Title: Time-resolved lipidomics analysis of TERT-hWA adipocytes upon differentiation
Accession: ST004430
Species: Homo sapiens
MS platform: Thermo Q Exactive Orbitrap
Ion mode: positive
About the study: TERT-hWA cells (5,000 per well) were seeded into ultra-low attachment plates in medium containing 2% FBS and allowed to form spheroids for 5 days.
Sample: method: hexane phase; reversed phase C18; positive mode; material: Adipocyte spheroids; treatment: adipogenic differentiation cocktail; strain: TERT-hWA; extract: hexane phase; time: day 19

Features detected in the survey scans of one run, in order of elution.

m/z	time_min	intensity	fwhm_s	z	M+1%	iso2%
380.3375	21.43	2.7e5	1154	-	-	-
314.2689	21.43	2.1e5	359	-	-	-
395.3565	21.43	1.3e5	939	-	-	-
497.4250	21.43	7.5e4	737	-	-	-
304.2997	21.43	6.1e4	32	-	-	-
268.2119	21.48	2.3e5	232	-	-	-
583.3779	21.48	1.1e5	221	-	-	-
290.2846	21.48	7.8e4	743	-	-	-
557.4453	21.48	6.6e4	35	-	-	-
319.2843	21.48	6.0e4	67	-	-	-
773.2745	21.48	5.6e4	16	-	-	-
313.3661	21.52	1.7e5	1243	-	-	-
324.2748	21.52	1.7e5	727	-	-	-
851.5116	21.52	1.0e5	13	-	-	-
312.2528	21.52	4.9e4	21	-	-	-
833.7600	21.57	2.7e5	19	-	-	-
966.8689	21.57	2.6e5	19	1	60	-
1059.7033	21.57	2.4e5	16	1	66	-
954.8413	21.57	1.8e5	24	1	62	-
1049.6741	21.57	1.3e5	16	-	-	-
981.6880	21.57	1.2e5	16	1	71	-
989.8335	21.57	1.2e5	16	1	58	-
1117.6636	21.57	7.0e4	11	-	-	-
272.2587	21.57	6.5e4	693	-	-	-
594.6013	21.57	6.2e4	24	-	-	-
295.2116	21.57	6.1e4	51	-	-	-
916.8317	21.61	1.8e5	27	-	-	-
1127.6915	21.61	1.3e5	16	-	-	-
300.2169	21.61	8.3e4	314	-	-	-
288.1803	21.61	6.1e4	24	-	-	-
855.8261	21.65	1.3e5	19	1	74	-
550.4908	21.65	6.6e4	11	-	-	-
933.7883	21.70	1.0e5	16	-	-	-
351.3303	21.70	8.0e4	788	-	-	-
381.3404	21.70	6.4e4	62	-	-	-
752.7914	21.70	6.2e4	53	-	-	-
368.2643	21.70	5.1e4	24	-	-	-
870.7595	21.74	1.5e5	43	-	-	-
322.1864	21.74	7.3e4	681	-	-	-
368.4255	21.74	5.5e4	254	-	-	-
462.1470	21.74	5.3e4	29	-	-	-
406.2804	21.74	5.2e4	59	-	-	-
894.8472	21.79	2.8e5	19	1	52	-
552.5066	21.79	2.6e5	29	-	-	-
824.8518	21.79	2.6e5	16	1	50	-
834.7920	21.79	2.3e5	19	1	51	-
839.7472	21.79	9.4e4	16	-	-	-
824.8753	21.79	8.4e4	11	-	-	-
271.2270	21.79	8.3e4	799	-	-	-
355.2887	21.79	5.5e4	24	-	-	-
965.6995	21.83	7.5e4	11	-	-	-
887.6845	21.83	7.1e4	11	-	-	-
895.7726	21.87	1.5e5	24	1	67	-
420.9687	21.87	6.9e4	305	-	-	-
328.2481	21.87	4.5e4	37	-	-	-
638.6568	21.92	5.9e4	38	-	-	-
488.9561	21.92	5.3e4	29	-	-	-
371.1626	21.92	4.9e4	18	-	-	-
272.2223	21.92	4.8e4	29	-	-	-
359.2050	21.96	5.5e4	38	-	-	-
308.2071	21.96	5.1e4	11	-	-	-
808.7778	22.00	1.8e5	16	1	66	-
843.7419	22.00	1.6e5	19	1	64	-
841.6681	22.00	8.8e4	35	-	-	-
422.8823	22.05	2.1e5	318	-	-	-
813.7322	22.05	1.5e5	16	1	50	-
951.7795	22.05	1.1e5	16	-	-	-
651.8675	22.05	7.9e4	356	-	-	-
708.5129	22.05	7.6e4	238	-	-	-
414.1837	22.05	6.5e4	376	-	-	-
274.2013	22.05	4.8e4	24	-	-	-
324.2172	22.09	3.0e5	358	-	-	-
869.7569	22.09	2.5e5	35	-	-	-
843.6845	22.09	2.4e5	81	1	59	-
956.8658	22.09	8.8e4	35	1	76	-
429.2616	22.09	5.2e4	46	-	-	-
961.8227	22.09	5.0e4	14	-	-	-
869.6999	22.14	2.9e5	75	1	64	-
515.8926	22.14	1.5e5	310	-	-	-
358.2509	22.14	6.3e4	236	-	-	-
267.2320	22.14	4.9e4	24	-	-	-
682.8070	22.19	1.1e5	361	-	-	-
431.9180	22.19	8.0e4	305	-	-	-
750.7946	22.23	8.9e4	302	-	-	-
988.9272	22.23	5.8e4	11	-	-	-
285.2982	22.23	5.2e4	27	-	-	-
762.8209	22.23	5.0e4	59	-	-	-
760.8229	22.28	1.4e5	351	-	-	-
828.8112	22.28	8.7e4	252	-	-	-
499.9056	22.28	6.1e4	246	-	-	-
330.3006	22.28	5.8e4	120	-	-	-
384.3472	22.28	4.8e4	16	-	-	-
583.8797	22.32	1.6e5	356	-	-	-
770.8516	22.32	1.3e5	311	-	-	-
703.7100	22.32	7.6e4	11	-	-	-
344.1048	22.32	7.5e4	716	-	-	-
709.8263	22.32	6.6e4	302	-	-	-
270.9781	22.32	6.5e4	336	-	-	-
264.9287	22.32	6.2e4	267	-	-	-
830.8048	22.32	5.2e4	40	-	-	-
298.2460	22.32	4.9e4	22	-	-	-
371.8850	22.32	4.7e4	32	-	-	-
464.3742	22.37	1.7e5	713	1	33	-
490.8701	22.37	1.5e5	313	-	-	-
696.6078	22.37	1.2e5	14	-	-	-
1026.9974	22.37	1.1e5	11	-	-	-
719.8550	22.37	6.1e4	244	-	-	-
460.3065	22.37	5.9e4	46	-	-	-
439.8725	22.37	5.8e4	270	-	-	-
291.1939	22.37	5.5e4	254	-	-	-
606.7876	22.37	5.5e4	30	-	-	-
321.2057	22.37	4.9e4	16	-	-	-
355.2821	22.41	6.6e4	207	-	-	-
896.7993	22.41	6.2e4	191	-	-	-
310.9132	22.41	5.3e4	70	-	-	-
368.2649	22.41	5.3e4	74	-	-	-
558.8577	22.46	1.2e5	361	-	-	-
626.8452	22.50	8.3e4	329	-	-	-
818.7818	22.50	6.2e4	228	-	-	-
624.8482	22.55	2.7e5	356	-	-	-
684.8041	22.55	8.0e4	315	-	-	-
935.8841	22.55	6.6e4	11	-	-	-
389.3464	22.55	5.6e4	35	-	-	-
434.7810	22.55	4.5e4	44	-	-	-
962.9120	22.60	1.7e5	16	1	72	-
951.7604	22.60	8.6e4	14	-	-	-
948.8973	22.60	8.5e4	11	-	-	-
920.8649	22.60	8.2e4	14	-	-	-
488.9564	22.60	5.6e4	262	-	-	-
892.8339	22.64	1.6e5	22	1	63	-
641.8387	22.64	9.5e4	315	-	-	-
374.0635	22.64	7.5e4	307	-	-	-
918.8501	22.64	7.0e4	47	1	68	-
252.1810	22.64	6.6e4	636	-	-	-
538.8006	22.64	6.5e4	310	-	-	-
422.2905	22.64	5.1e4	27	-	-	-
319.2846	22.64	4.7e4	14	-	-	-
429.3196	22.64	4.6e4	109	-	-	-
447.9047	22.69	2.1e5	366	-	-	-
372.0663	22.69	8.1e4	350	-	-	-
325.2210	22.69	6.0e4	244	-	-	-
631.8100	22.69	5.2e4	33	-	-	-
278.1318	22.69	5.0e4	65	-	-	-
316.2123	22.73	4.4e4	52	-	-	-
332.8403	22.77	4.8e4	38	-	-	-
606.7880	22.82	5.7e4	227	-	-	-
286.2019	22.87	4.9e4	19	-	-	-
371.8851	22.87	4.9e4	69	-	-	-
773.2758	22.87	4.7e4	52	-	-	-
958.8816	22.91	2.8e5	22	1	77	-
963.8373	22.91	2.1e5	22	1	67	-
614.8195	22.91	1.4e5	331	-	-	-
866.8186	22.96	6.0e4	19	-	-	-
304.3004	22.96	4.3e4	14	-	-	-
462.1474	23.00	5.8e4	66	-	-	-
841.7635	23.05	8.7e4	11	-	-	-
356.3891	23.05	4.7e4	46	-	-	-
960.8921	23.10	9.1e4	30	-	-	-
305.1725	23.10	5.1e4	267	-	-	-
953.7952	23.14	1.2e5	19	1	67	-
372.1365	23.14	4.9e4	71	-	-	-
283.1757	23.14	4.7e4	30	-	-	-
378.9008	23.23	7.3e4	310	-	-	-
336.5682	23.23	5.2e4	30	-	-	-
332.3317	23.23	4.7e4	52	-	-	-
321.2409	23.23	4.7e4	44	-	-	-
328.2485	23.23	4.1e4	19	-	-	-
319.2846	23.28	5.3e4	184	-	-	-
276.2175	23.28	5.0e4	39	-	-	-
429.8442	23.28	4.9e4	81	-	-	-
672.7785	23.33	4.6e4	38	-	-	-
334.1865	23.37	4.4e4	57	-	-	-
536.8037	23.46	7.2e4	294	-	-	-
260.1496	23.46	4.1e4	41	-	-	-
927.7791	23.55	9.8e4	14	-	-	-
604.7907	23.55	5.9e4	238	-	-	-
752.7918	23.55	5.5e4	230	-	-	-
271.1895	23.55	4.7e4	157	-	-	-
421.8892	23.55	4.3e4	14	-	-	-
571.4355	23.60	5.7e4	227	-	-	-
311.2205	23.60	5.0e4	216	-	-	-
287.9618	23.60	4.4e4	51	-	-	-
385.2924	23.64	4.8e4	35	-	-	-
356.3892	23.64	4.2e4	48	-	-	-
300.2539	23.64	3.8e4	19	-	-	-
413.3235	23.73	4.5e4	49	-	-	-
576.5361	23.78	1.8e5	334	-	-	-
986.9125	23.78	1.3e5	22	1	77	-
991.8679	23.78	1.0e5	16	-	-	-
389.2547	23.78	5.2e4	16	-	-	-
310.9135	23.78	4.8e4	14	-	-	-
672.7785	23.78	4.5e4	74	-	-	-
306.9437	23.78	4.0e4	14	-	-	-
880.8333	23.83	2.0e5	21	1	66	-
631.8100	23.83	5.0e4	215	-	-	-
497.8315	23.83	4.3e4	46	-	-	-
885.7897	23.87	1.2e5	21	-	-	-
297.1690	23.91	4.1e4	19	-	-	-
463.1317	23.91	4.0e4	21	-	-	-
369.2979	23.96	4.5e4	54	-	-	-
